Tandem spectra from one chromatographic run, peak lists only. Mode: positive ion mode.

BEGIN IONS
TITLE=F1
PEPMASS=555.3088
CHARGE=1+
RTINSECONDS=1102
119.084 66
138.099 50
144.100 83
145.097 50
157.094 36
160.092 58
161.123 38
174.986 40
186.067 34
194.052 100
210.098 47
237.120 38
239.108 51
290.177 38
304.105 54
310.109 40
362.118 34
441.253 32
END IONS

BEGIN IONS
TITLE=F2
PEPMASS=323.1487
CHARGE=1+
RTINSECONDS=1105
101.059 23
107.044 11
109.063 100
122.985 28
123.038 16
132.068 72
133.058 13
145.103 59
147.112 20
151.049 80
151.084 15
162.058 45
162.111 13
179.091 32
188.172 50
196.103 34
206.150 14
252.736 12
END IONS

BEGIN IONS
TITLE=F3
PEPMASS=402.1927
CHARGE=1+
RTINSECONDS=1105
115.054 82
121.063 40
126.019 100
129.067 34
141.064 69
143.084 56
147.040 58
157.101 31
165.068 40
168.092 39
179.082 40
185.132 40
199.147 38
205.092 37
208.120 52
215.085 31
250.124 33
251.098 32
END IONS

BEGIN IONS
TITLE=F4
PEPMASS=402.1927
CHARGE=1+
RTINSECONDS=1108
107.087 30
109.069 50
110.064 28
119.078 29
128.061 35
129.067 29
130.079 33
141.068 65
142.076 85
143.079 33
147.108 37
155.081 43
157.099 39
165.072 100
181.093 36
191.082 31
200.147 51
212.114 30
END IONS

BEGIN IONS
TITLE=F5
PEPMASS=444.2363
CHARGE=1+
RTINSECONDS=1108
121.029 59
121.078 35
124.063 46
125.036 46
127.082 28
129.070 38
135.081 65
137.099 100
155.084 28
158.107 36
177.087 44
195.051 33
215.992 53
230.140 54
259.173 30
302.075 55
344.229 30
444.241 92
END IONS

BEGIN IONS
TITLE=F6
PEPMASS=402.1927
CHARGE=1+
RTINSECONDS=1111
105.069 27
119.087 30
126.019 100
128.063 24
129.069 32
141.066 24
142.077 27
143.087 38
155.085 24
156.093 33
157.098 20
159.115 18
167.087 22
171.119 15
195.115 20
199.147 17
241.118 17
268.131 16
END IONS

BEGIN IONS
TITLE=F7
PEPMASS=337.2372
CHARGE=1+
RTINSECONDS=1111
109.038 31
123.077 24
126.096 14
135.078 28
135.112 62
144.045 25
155.086 57
186.100 100
188.101 9
210.063 13
217.070 21
232.824 8
239.942 23
245.156 12
257.901 8
286.013 42
286.099 10
337.233 9
END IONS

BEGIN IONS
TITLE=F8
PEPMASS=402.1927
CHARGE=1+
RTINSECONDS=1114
100.041 18
105.069 21
112.040 19
119.084 22
126.019 100
128.062 22
131.085 28
141.069 45
142.075 38
143.083 40
145.100 20
155.085 19
156.092 42
157.099 39
158.107 22
165.070 20
171.116 22
180.094 17
END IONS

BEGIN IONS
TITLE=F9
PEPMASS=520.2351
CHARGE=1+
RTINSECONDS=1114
100.039 16
126.017 100
131.082 36
133.098 24
135.079 27
155.079 16
158.062 16
161.090 29
161.133 27
162.989 22
171.116 16
183.113 32
199.135 22
206.108 37
254.117 16
296.157 34
306.152 20
384.189 18
END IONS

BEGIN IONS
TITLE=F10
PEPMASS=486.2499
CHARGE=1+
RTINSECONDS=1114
105.069 47
107.047 35
119.049 44
126.016 100
129.069 89
131.083 45
135.049 45
136.070 42
138.991 40
154.080 32
171.120 33
173.131 35
181.111 35
185.027 49
232.087 40
233.095 47
264.138 53
342.163 32
END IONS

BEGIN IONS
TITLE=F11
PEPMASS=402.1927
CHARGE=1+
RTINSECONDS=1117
105.070 17
112.039 20
119.086 19
126.018 100
128.062 21
129.070 23
141.070 32
142.077 38
143.085 31
155.083 15
156.092 32
157.100 30
158.107 13
165.069 18
167.086 17
171.115 18
173.132 15
199.147 16
END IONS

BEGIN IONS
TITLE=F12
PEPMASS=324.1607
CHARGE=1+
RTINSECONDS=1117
101.057 37
119.085 19
126.012 50
128.059 40
143.076 41
153.065 20
156.088 43
157.107 34
165.071 100
166.076 55
167.083 19
171.164 16
193.100 20
195.114 27
221.131 22
268.147 18
279.137 50
287.132 19
END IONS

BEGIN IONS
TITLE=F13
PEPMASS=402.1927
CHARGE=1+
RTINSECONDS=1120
105.070 21
112.039 18
119.085 20
126.019 100
128.062 22
129.068 16
141.069 27
142.078 33
143.085 31
145.099 12
155.085 14
156.094 32
157.100 29
165.069 19
167.085 17
171.118 16
173.133 12
199.147 13
END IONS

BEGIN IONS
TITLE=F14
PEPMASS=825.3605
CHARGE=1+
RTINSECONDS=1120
148.001 8
239.143 2
244.091 3
257.153 3
272.091 8
281.150 3
299.162 53
300.166 9
382.163 3
396.177 4
406.162 3
424.174 100
425.178 31
426.182 7
END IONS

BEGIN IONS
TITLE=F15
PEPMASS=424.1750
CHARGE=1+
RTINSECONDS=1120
103.050 15
105.064 18
107.047 18
107.081 18
115.057 14
126.052 20
135.083 31
137.121 15
144.086 22
147.116 14
152.034 96
154.051 18
160.051 18
161.095 29
272.086 29
299.164 100
300.164 46
424.171 21
END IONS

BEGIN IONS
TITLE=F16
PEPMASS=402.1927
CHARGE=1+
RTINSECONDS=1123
105.070 36
112.040 29
119.084 28
126.019 100
128.060 19
129.068 31
141.069 47
142.076 24
143.085 47
155.086 20
156.092 36
157.101 25
158.104 14
167.084 26
171.116 24
193.100 16
197.130 15
199.148 21
END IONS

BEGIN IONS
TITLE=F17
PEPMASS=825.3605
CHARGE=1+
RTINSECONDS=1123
175.044 6
185.135 8
212.013 7
278.030 6
299.164 38
300.164 9
322.140 9
396.177 11
398.195 9
406.189 9
423.133 6
424.173 100
425.175 22
426.178 10
499.214 7
505.196 6
701.341 7
807.334 6
END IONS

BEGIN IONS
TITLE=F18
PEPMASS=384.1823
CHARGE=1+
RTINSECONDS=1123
107.035 33
109.064 100
115.052 35
123.073 53
125.021 40
126.014 73
127.056 62
137.088 45
151.112 38
156.089 91
165.074 33
168.090 50
173.093 40
181.094 46
182.102 33
193.096 75
198.107 38
243.116 37
END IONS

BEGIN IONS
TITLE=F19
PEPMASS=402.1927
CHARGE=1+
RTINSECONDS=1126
105.069 24
109.064 11
115.052 12
116.060 11
119.087 14
126.018 100
128.060 10
141.070 14
142.077 17
143.085 21
155.085 13
156.092 29
157.101 19
165.068 15
167.086 12
169.098 11
197.132 11
199.149 11
END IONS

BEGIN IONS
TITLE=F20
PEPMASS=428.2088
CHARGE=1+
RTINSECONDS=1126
103.057 14
105.068 20
107.049 30
109.064 100
110.066 17
112.076 15
123.044 21
123.077 16
125.058 15
126.057 15
127.056 16
136.085 13
139.075 16
152.034 62
152.077 20
153.038 22
181.086 13
190.089 14
END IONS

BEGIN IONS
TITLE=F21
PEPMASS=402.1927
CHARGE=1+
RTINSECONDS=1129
100.037 8
105.072 11
109.066 22
119.086 9
126.018 100
129.071 10
131.082 13
142.077 17
155.086 13
156.091 8
157.100 21
165.069 10
167.085 14
171.117 15
183.117 10
193.099 8
195.118 11
197.131 9
END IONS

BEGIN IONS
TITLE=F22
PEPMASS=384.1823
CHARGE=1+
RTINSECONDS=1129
117.069 43
119.081 26
126.018 100
129.067 17
133.063 37
141.063 20
152.061 21
159.114 24
163.072 24
165.084 54
178.080 17
179.088 23
182.104 29
193.097 26
241.152 19
261.134 19
269.093 19
301.123 25
END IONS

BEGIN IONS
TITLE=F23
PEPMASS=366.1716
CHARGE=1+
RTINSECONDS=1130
101.058 33
102.028 33
109.985 26
126.013 42
128.057 35
129.069 83
142.076 41
143.073 31
149.969 34
155.053 47
156.086 27
181.104 100
193.102 25
206.110 96
207.125 67
230.101 30
308.145 85
336.045 34
END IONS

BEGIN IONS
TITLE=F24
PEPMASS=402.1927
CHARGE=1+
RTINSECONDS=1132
100.038 13
109.065 20
116.056 14
126.019 100
130.077 13
131.086 24
132.085 19
141.067 19
142.075 20
155.084 14
156.092 25
157.095 18
158.107 20
167.085 17
173.136 32
200.111 13
200.147 13
217.096 13
END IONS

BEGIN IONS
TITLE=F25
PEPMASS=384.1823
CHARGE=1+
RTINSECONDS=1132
105.071 19
109.051 18
119.049 10
123.061 10
126.020 22
133.065 12
135.071 13
154.073 19
163.069 29
165.087 100
175.116 11
181.115 9
185.099 20
197.046 17
203.080 16
209.131 10
213.132 13
245.118 10
END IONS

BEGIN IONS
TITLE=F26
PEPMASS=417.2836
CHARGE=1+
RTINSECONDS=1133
100.008 6
120.095 8
123.075 9
152.037 10
163.071 100
165.088 56
166.087 7
167.083 5
177.094 21
179.106 15
193.768 6
195.104 8
209.114 17
222.092 14
252.157 9
318.244 12
330.166 5
333.046 8
END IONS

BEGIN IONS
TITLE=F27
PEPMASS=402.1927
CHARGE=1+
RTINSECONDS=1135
100.040 57
106.072 33
119.085 45
126.017 100
128.062 28
131.083 61
142.077 39
143.082 54
144.096 35
148.096 30
157.101 71
158.108 30
163.073 37
165.066 69
171.113 52
179.087 34
199.148 71
211.112 48
END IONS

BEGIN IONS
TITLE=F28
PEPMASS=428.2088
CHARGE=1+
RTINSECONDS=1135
107.049 100
119.077 58
123.043 77
129.072 70
131.047 62
135.079 61
153.065 59
155.092 44
157.059 43
160.108 48
163.107 62
172.103 60
180.077 49
194.097 45
197.075 75
231.122 49
296.114 58
371.216 91
END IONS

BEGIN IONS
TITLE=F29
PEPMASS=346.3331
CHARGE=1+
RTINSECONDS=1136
121.062 73
140.955 7
147.028 23
147.943 48
176.096 27
177.206 13
180.966 66
181.072 54
181.116 14
181.805 8
195.091 74
222.054 74
237.161 36
251.022 33
298.302 96
299.315 63
328.315 100
346.329 99
END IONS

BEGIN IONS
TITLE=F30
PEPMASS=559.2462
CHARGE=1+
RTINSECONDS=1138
126.018 3
127.024 5
130.065 21
131.068 7
158.060 100
159.062 14
160.066 2
END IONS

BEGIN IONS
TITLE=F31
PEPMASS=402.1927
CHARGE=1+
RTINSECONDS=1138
100.038 23
105.072 26
109.061 25
126.021 100
140.062 13
143.083 14
144.088 13
145.098 23
155.086 38
156.094 27
157.095 16
165.077 17
166.076 13
173.130 16
177.091 14
179.091 24
197.133 16
236.149 34
END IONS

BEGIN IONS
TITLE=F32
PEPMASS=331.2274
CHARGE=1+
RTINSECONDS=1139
108.050 89
123.113 100
123.150 19
126.981 20
130.068 44
131.085 9
133.098 36
141.073 37
150.101 23
151.073 32
155.087 22
156.092 37
157.106 16
165.087 63
193.207 18
197.028 53
271.063 66
289.008 11
END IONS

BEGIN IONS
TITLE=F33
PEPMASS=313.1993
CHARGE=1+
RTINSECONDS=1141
100.931 4
109.050 18
111.068 4
123.058 6
130.062 8
137.014 5
148.059 3
153.090 3
165.089 100
165.211 2
166.089 17
181.124 11
182.128 7
195.013 2
197.027 2
END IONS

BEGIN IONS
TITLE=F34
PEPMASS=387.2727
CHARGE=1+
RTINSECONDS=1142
109.053 2
111.065 10
123.066 7
124.060 4
136.062 3
137.067 2
138.077 10
165.088 100
166.089 18
167.106 2
181.120 8
195.098 5
283.189 2
END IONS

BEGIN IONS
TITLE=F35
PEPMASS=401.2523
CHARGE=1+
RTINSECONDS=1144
100.038 23
112.084 17
121.043 15
126.019 53
136.068 13
140.064 15
141.072 31
142.073 20
143.085 16
157.096 24
177.086 100
178.090 37
180.089 12
189.068 12
207.102 24
224.131 22
253.139 23
296.164 17
END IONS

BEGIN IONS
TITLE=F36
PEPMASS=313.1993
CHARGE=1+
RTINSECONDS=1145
123.050 6
125.099 12
136.060 11
137.061 14
143.057 8
165.088 100
165.205 4
166.090 19
167.101 12
177.076 5
182.116 5
256.185 9
275.203 4
END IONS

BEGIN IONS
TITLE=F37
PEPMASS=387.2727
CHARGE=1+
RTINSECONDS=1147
111.067 7
123.065 7
124.060 3
136.063 5
138.077 9
165.088 100
166.088 12
181.118 14
241.140 11
END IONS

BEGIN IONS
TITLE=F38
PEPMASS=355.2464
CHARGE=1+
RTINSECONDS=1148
102.087 10
105.065 26
109.058 24
111.061 10
111.090 5
119.084 9
121.097 19
124.060 7
137.067 29
155.824 5
161.127 4
161.936 11
165.089 100
165.206 2
166.092 11
173.119 14
189.138 6
211.198 24
END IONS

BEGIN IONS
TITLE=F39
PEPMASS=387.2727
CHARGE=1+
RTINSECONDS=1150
103.979 6
111.065 17
112.972 15
130.078 13
137.072 7
165.088 100
166.088 14
173.088 8
177.102 6
181.127 15
188.013 12
189.082 12
213.050 10
237.145 7
241.143 40
242.147 7
330.174 14
342.102 9
END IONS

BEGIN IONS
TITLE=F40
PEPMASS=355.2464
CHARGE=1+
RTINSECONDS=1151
109.102 82
121.098 15
140.056 10
145.013 41
148.969 100
160.065 10
163.073 65
177.086 58
181.122 24
197.128 34
203.088 54
205.787 10
228.939 9
229.166 10
231.737 12
284.223 9
288.930 9
334.660 9
END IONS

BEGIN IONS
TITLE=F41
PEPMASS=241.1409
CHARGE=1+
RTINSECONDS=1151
103.053 100
112.031 14
127.057 33
129.825 4
185.135 14
210.965 4
223.982 4
229.925 4
END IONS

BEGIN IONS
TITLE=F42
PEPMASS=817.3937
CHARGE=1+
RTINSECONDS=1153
123.036 51
125.059 50
151.071 57
152.031 76
177.087 72
179.112 71
200.079 48
241.128 67
251.135 54
296.134 52
307.133 100
308.141 52
310.182 71
345.217 50
359.215 58
384.185 55
522.280 53
783.300 49
END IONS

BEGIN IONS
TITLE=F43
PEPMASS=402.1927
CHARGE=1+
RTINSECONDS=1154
105.068 58
107.042 58
107.086 41
109.063 39
112.036 50
126.016 100
129.070 44
142.072 41
152.031 32
155.087 73
156.097 75
167.077 56
171.114 38
181.032 32
182.109 39
207.125 46
216.141 42
249.140 62
END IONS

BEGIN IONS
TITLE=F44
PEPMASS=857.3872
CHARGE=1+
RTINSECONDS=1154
109.069 51
139.112 38
159.081 27
163.069 29
185.078 24
189.091 54
221.063 35
234.965 19
275.161 43
288.121 24
382.167 21
442.081 21
732.374 76
733.398 28
745.354 34
757.319 24
822.355 24
857.384 100
END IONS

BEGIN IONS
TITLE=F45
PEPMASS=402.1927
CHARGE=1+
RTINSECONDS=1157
106.075 51
112.038 73
117.068 91
126.020 98
137.094 31
141.070 97
145.102 82
152.954 33
154.075 33
155.090 32
158.112 100
166.071 41
168.091 48
171.109 32
180.093 37
181.103 73
200.151 34
396.861 35
END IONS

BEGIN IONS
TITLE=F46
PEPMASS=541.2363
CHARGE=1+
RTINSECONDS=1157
100.123 23
106.063 16
145.060 13
151.088 19
169.075 48
183.086 12
197.080 16
199.083 17
236.911 22
239.080 18
258.116 17
258.265 14
265.067 100
266.061 29
349.157 18
357.020 16
381.144 20
541.233 15
END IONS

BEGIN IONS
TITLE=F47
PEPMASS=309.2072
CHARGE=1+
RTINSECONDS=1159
105.069 100
107.088 29
109.060 57
109.101 25
111.085 21
123.075 28
123.111 21
129.064 22
134.103 31
137.092 68
138.087 15
140.050 51
142.082 25
147.115 25
152.993 30
169.109 25
174.132 21
179.104 32
END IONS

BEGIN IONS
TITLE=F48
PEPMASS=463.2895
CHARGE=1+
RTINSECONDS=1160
123.065 3
136.062 3
148.063 5
177.088 100
177.211 2
178.089 15
193.118 6
207.098 11
253.142 6
283.153 3
END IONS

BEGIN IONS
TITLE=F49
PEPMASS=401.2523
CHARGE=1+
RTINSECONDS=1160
100.037 18
126.018 46
128.061 25
133.996 15
142.076 13
148.058 25
156.089 22
157.099 22
166.054 13
177.088 100
177.131 13
198.139 14
207.098 12
209.106 20
235.144 13
251.103 13
254.077 14
286.154 13
END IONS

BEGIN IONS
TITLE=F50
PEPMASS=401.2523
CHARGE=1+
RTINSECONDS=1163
101.042 21
102.040 11
120.972 15
121.100 18
126.018 16
140.109 13
144.092 11
147.080 19
157.100 13
160.088 20
161.130 16
165.073 22
167.081 28
177.088 100
178.089 57
207.103 14
213.168 14
322.062 12
END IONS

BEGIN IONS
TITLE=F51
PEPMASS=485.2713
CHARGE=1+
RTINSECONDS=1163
136.063 4
148.069 4
168.025 5
168.085 5
177.087 100
178.085 16
193.120 12
207.100 6
210.046 11
221.987 9
223.120 4
241.240 4
323.138 5
385.202 4
423.227 4
455.256 10
457.263 5
485.270 48
END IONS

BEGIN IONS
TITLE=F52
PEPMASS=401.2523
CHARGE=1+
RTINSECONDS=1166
107.089 15
111.080 21
124.005 10
126.019 100
129.065 27
140.036 13
141.067 9
142.078 10
144.092 10
145.102 15
165.091 20
173.130 29
177.090 21
179.086 11
197.126 10
205.105 10
221.057 12
235.097 10
END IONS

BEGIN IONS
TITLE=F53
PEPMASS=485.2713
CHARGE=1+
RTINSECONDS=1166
100.988 48
102.046 26
109.096 77
117.067 33
128.020 47
148.123 47
165.087 37
177.086 100
183.119 32
185.053 30
192.026 21
218.082 48
220.084 30
225.095 25
247.116 39
247.933 31
285.152 44
345.060 33
END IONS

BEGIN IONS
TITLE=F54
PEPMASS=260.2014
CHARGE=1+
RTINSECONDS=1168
102.047 3
103.053 12
105.070 50
106.073 7
115.056 19
116.063 4
117.070 33
118.076 22
119.086 5
128.062 7
129.066 13
131.084 6
133.100 100
134.104 18
143.085 5
155.079 3
159.117 4
173.135 3
END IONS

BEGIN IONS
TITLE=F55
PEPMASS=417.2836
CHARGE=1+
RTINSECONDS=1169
109.047 2
111.064 3
125.059 2
136.061 12
138.078 7
148.056 2
151.071 2
153.090 3
165.088 100
166.088 17
177.079 4
179.102 3
181.122 10
182.122 4
183.098 3
241.137 8
241.197 3
242.146 3
END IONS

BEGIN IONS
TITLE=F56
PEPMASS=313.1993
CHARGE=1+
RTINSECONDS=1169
107.086 11
109.086 13
111.069 15
111.092 5
121.098 31
122.044 23
123.967 10
124.062 6
124.970 15
129.066 21
152.051 9
165.088 85
166.101 37
167.102 10
181.101 100
181.230 6
195.001 9
195.156 7
END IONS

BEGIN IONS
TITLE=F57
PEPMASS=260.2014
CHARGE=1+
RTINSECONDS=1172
101.037 8
103.053 16
105.068 58
106.066 4
115.055 13
116.061 5
117.072 13
128.060 5
130.071 4
131.080 4
133.100 100
134.105 32
143.076 19
158.109 8
159.118 10
166.082 6
176.057 10
201.163 11
END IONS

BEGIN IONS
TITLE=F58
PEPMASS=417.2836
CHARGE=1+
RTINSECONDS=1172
109.051 9
111.067 4
123.067 6
136.063 4
138.076 13
149.015 3
163.064 3
165.087 100
166.087 12
177.086 2
181.118 21
195.099 7
196.113 3
197.111 2
209.111 3
211.127 9
241.144 11
251.164 4
END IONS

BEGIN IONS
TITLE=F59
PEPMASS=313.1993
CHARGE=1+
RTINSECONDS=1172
100.938 5
105.034 29
108.088 47
108.125 6
123.059 28
138.076 18
142.025 26
142.070 4
154.075 7
159.014 22
165.089 100
179.090 23
184.038 41
231.140 5
244.982 6
260.888 5
283.882 5
306.949 6
END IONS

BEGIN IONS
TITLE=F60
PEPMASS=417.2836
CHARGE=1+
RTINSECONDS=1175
109.048 7
111.066 7
113.074 5
123.050 5
134.100 3
136.059 16
137.072 5
138.077 13
151.079 5
155.085 3
165.089 100
166.091 12
167.101 3
180.060 3
181.119 10
195.094 10
241.146 13
283.187 5
END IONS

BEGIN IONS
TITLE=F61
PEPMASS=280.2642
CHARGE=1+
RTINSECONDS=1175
100.074 58
100.096 19
103.049 46
109.099 43
109.135 12
111.983 90
113.057 38
119.091 100
119.118 8
123.063 49
131.084 77
132.084 54
142.060 8
163.153 28
189.184 8
220.215 11
END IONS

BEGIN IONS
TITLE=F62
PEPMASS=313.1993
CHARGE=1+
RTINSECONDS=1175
105.036 88
123.083 63
124.839 11
132.925 11
133.109 21
134.967 100
149.105 69
157.113 13
159.122 65
165.091 44
196.921 13
200.779 14
201.894 25
210.848 13
232.130 11
243.039 15
257.266 16
305.056 15
END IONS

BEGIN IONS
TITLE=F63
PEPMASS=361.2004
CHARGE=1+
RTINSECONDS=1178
105.069 10
107.082 72
109.064 36
109.108 6
123.044 12
131.013 32
139.110 14
148.182 8
150.071 44
162.004 20
165.083 8
180.078 7
181.161 59
195.803 10
287.171 15
302.177 100
318.065 36
322.006 7
END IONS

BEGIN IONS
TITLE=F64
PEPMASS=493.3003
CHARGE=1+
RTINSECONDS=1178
123.064 3
135.062 2
148.059 3
166.110 3
177.088 100
177.213 2
178.090 12
191.106 3
193.120 8
207.098 11
209.103 4
253.138 8
329.186 5
END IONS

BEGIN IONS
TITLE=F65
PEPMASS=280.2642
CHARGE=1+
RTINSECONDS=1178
103.875 8
153.068 100
153.105 15
181.053 100
195.766 65
217.196 9
235.167 8
245.099 8
247.793 11
248.982 79
249.045 13
272.064 49
END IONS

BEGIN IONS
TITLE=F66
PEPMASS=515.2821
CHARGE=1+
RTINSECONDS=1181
105.069 15
119.085 15
121.054 7
126.022 6
157.099 9
176.051 6
177.089 100
178.088 12
178.909 12
193.112 9
207.087 7
275.130 6
378.083 9
379.214 7
391.215 5
392.480 5
485.260 9
515.278 46
END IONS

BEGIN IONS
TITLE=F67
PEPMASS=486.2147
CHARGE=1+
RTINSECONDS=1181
107.087 100
109.063 53
123.079 24
126.015 34
134.069 32
139.038 52
142.076 23
151.071 14
166.077 21
167.084 15
174.020 33
177.090 37
192.103 22
249.086 18
255.231 48
300.155 27
322.196 15
357.141 15
END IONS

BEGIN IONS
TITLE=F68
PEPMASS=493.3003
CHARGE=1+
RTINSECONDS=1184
111.082 7
121.045 6
166.008 4
176.051 3
177.087 100
181.087 5
193.122 10
195.031 8
201.021 7
207.101 7
208.099 22
208.147 4
253.141 18
259.162 8
283.145 5
288.945 5
361.787 4
381.162 3
END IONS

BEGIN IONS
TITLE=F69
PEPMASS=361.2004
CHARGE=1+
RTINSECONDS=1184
107.086 90
107.122 18
110.037 100
111.074 75
112.076 40
145.116 32
161.121 45
163.149 80
191.091 56
195.097 69
288.094 20
295.001 16
299.761 17
301.170 93
301.223 15
307.197 62
326.272 16
361.205 74
END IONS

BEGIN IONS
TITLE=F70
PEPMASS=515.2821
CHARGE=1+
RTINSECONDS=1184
109.012 51
121.060 65
138.987 70
177.087 100
178.081 93
201.086 27
206.117 26
215.120 41
221.115 66
242.769 24
244.109 59
253.115 34
253.158 34
307.128 51
317.132 40
329.168 35
338.240 26
366.161 97
END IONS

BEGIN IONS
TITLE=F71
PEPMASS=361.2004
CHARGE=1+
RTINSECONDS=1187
107.079 100
120.087 35
121.072 12
130.066 44
132.090 9
157.084 35
172.983 35
209.196 10
218.084 9
232.930 9
245.938 8
249.163 35
301.174 48
301.207 24
322.704 12
344.184 8
361.197 88
END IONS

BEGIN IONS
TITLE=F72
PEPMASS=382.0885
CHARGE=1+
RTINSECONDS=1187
101.061 100
117.069 27
120.079 44
132.077 9
138.046 6
139.050 4
145.089 10
150.043 8
159.071 4
180.954 7
185.129 13
192.031 9
209.001 4
243.968 7
247.061 9
307.155 10
328.215 16
375.655 3
END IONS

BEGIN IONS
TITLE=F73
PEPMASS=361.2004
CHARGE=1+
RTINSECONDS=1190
107.081 100
149.057 50
193.109 50
207.077 20
230.187 19
258.022 37
278.177 22
280.873 42
287.357 20
308.355 19
328.690 50
331.927 42
344.932 24
END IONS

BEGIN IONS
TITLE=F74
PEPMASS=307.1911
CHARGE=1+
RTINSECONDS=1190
109.001 54
119.079 42
124.082 43
127.102 14
128.064 30
139.059 100
139.974 11
148.122 11
152.085 66
157.103 44
166.893 59
166.921 12
171.142 12
191.927 9
196.120 39
197.085 10
274.921 11
END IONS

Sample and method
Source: Salinispora
Instrument: 6520 Quadrupole Time-of-Flight LC/MS
Title: Molecular networking and pattern-based genome mining improves discovery of biosynthetic gene clusters and their products from Salinispora
